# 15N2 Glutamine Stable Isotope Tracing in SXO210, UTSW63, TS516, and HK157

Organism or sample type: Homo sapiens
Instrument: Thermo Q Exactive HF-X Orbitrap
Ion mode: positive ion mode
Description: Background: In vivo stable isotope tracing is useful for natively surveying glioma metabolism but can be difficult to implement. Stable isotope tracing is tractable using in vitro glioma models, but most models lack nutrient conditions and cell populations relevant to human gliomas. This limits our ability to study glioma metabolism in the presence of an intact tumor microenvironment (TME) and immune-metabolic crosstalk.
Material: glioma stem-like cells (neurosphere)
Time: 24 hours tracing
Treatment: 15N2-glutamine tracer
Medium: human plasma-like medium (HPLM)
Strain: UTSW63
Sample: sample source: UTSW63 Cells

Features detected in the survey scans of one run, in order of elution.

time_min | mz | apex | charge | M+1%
15.46 | 343.014 | 4.7e4 | - | -
15.46 | 85.064 | 4.4e4 | - | -
15.46 | 144.982 | 4.0e4 | - | -
15.46 | 299.096 | 4.0e4 | - | -
15.46 | 113.107 | 3.8e4 | - | -
15.46 | 107.049 | 2.4e4 | - | -
15.47 | 198.097 | 2.5e5 | - | -
15.47 | 208.031 | 2.5e5 | - | -
15.47 | 205.028 | 2.4e5 | - | -
15.47 | 130.049 | 2.3e5 | - | -
15.47 | 282.049 | 2.2e5 | - | -
15.47 | 73.065 | 1.9e5 | - | -
15.47 | 312.132 | 1.8e5 | - | -
15.47 | 153.127 | 1.4e5 | - | -
15.47 | 405.174 | 1.3e5 | - | -
15.47 | 90.073 | 1.1e5 | - | -
15.47 | 79.054 | 1.0e5 | - | -
15.47 | 123.055 | 1.0e5 | - | -
15.47 | 210.010 | 1.0e5 | - | -
15.47 | 250.055 | 8.7e4 | - | -
15.47 | 187.029 | 8.4e4 | - | -
15.47 | 145.018 | 7.9e4 | - | -
15.47 | 90.037 | 7.7e4 | - | -
15.47 | 295.112 | 7.2e4 | - | -
15.47 | 342.016 | 6.9e4 | - | -
15.47 | 98.975 | 6.5e4 | - | -
15.47 | 295.197 | 6.1e4 | - | -
15.47 | 210.990 | 5.6e4 | - | -
15.47 | 97.064 | 5.4e4 | - | -
15.47 | 99.080 | 5.1e4 | - | -
15.47 | 115.036 | 4.7e4 | - | -
15.47 | 184.073 | 4.4e4 | - | -
15.47 | 148.065 | 4.4e4 | - | -
15.47 | 91.057 | 4.2e4 | - | -
15.47 | 92.774 | 4.0e4 | - | -
15.47 | 73.774 | 3.6e4 | - | -
15.47 | 123.117 | 3.3e4 | - | -
15.47 | 279.070 | 3.1e4 | - | -
15.47 | 126.055 | 2.7e4 | - | -
15.47 | 92.774 | 2.6e4 | - | -
15.49 | 73.047 | 2.1e5 | - | -
15.49 | 143.106 | 1.9e5 | - | -
15.49 | 120.023 | 1.6e5 | - | -
15.49 | 221.023 | 1.5e5 | - | -
15.49 | 101.059 | 1.0e5 | - | -
15.49 | 78.955 | 9.1e4 | - | -
15.49 | 109.101 | 8.6e4 | - | -
15.49 | 262.110 | 8.4e4 | - | -
15.49 | 375.094 | 8.4e4 | - | -
15.49 | 180.086 | 7.4e4 | - | -
15.49 | 285.008 | 6.9e4 | - | -
15.49 | 301.057 | 4.5e4 | - | -
15.49 | 117.102 | 4.1e4 | - | -
15.49 | 77.578 | 3.1e4 | - | -
15.49 | 113.096 | 2.7e4 | - | -
15.51 | 221.089 | 1.5e5 | - | -
15.51 | 136.021 | 1.4e5 | - | -
15.51 | 121.101 | 1.4e5 | - | -
15.51 | 322.076 | 1.4e5 | - | -
15.51 | 83.049 | 1.2e5 | - | -
15.51 | 73.047 | 1.2e5 | - | -
15.51 | 133.085 | 9.4e4 | - | -
15.51 | 132.083 | 8.9e4 | - | -
15.51 | 150.044 | 8.8e4 | - | -
15.51 | 102.055 | 8.8e4 | - | -
15.51 | 449.112 | 8.3e4 | - | -
15.51 | 299.078 | 7.2e4 | - | -
15.51 | 170.128 | 6.6e4 | - | -
15.51 | 171.137 | 6.4e4 | - | -
15.51 | 124.024 | 6.1e4 | - | -
15.51 | 102.997 | 5.4e4 | - | -
15.51 | 210.133 | 5.2e4 | - | -
15.51 | 370.968 | 4.8e4 | - | -
15.51 | 114.055 | 4.8e4 | - | -
15.51 | 162.076 | 4.7e4 | - | -
15.51 | 151.024 | 4.4e4 | - | -
15.51 | 80.315 | 2.4e4 | - | -
15.51 | 77.601 | 2.3e4 | - | -
15.53 | 448.114 | 2.0e5 | - | -
15.53 | 144.927 | 1.6e5 | - | -
15.53 | 224.833 | 1.6e5 | - | -
15.53 | 104.070 | 1.5e5 | - | -
15.53 | 213.098 | 1.5e5 | - | -
15.53 | 318.938 | 1.4e5 | - | -
15.53 | 334.910 | 1.3e5 | - | -
15.53 | 249.058 | 1.3e5 | - | -
15.53 | 187.037 | 1.1e5 | - | -
15.53 | 312.137 | 1.0e5 | - | -
15.53 | 116.070 | 1.0e5 | - | -
15.53 | 313.142 | 1.0e5 | - | -
15.53 | 276.907 | 5.1e4 | - | -
15.53 | 107.085 | 5.1e4 | - | -
15.53 | 389.126 | 4.9e4 | - | -
15.53 | 98.060 | 4.6e4 | - | -
15.53 | 111.055 | 4.6e4 | - | -
15.53 | 454.813 | 4.2e4 | - | -
15.53 | 208.117 | 4.0e4 | - | -
15.53 | 157.122 | 4.0e4 | - | -
15.55 | 88.075 | 2.4e5 | - | -
15.55 | 224.062 | 2.1e5 | - | -
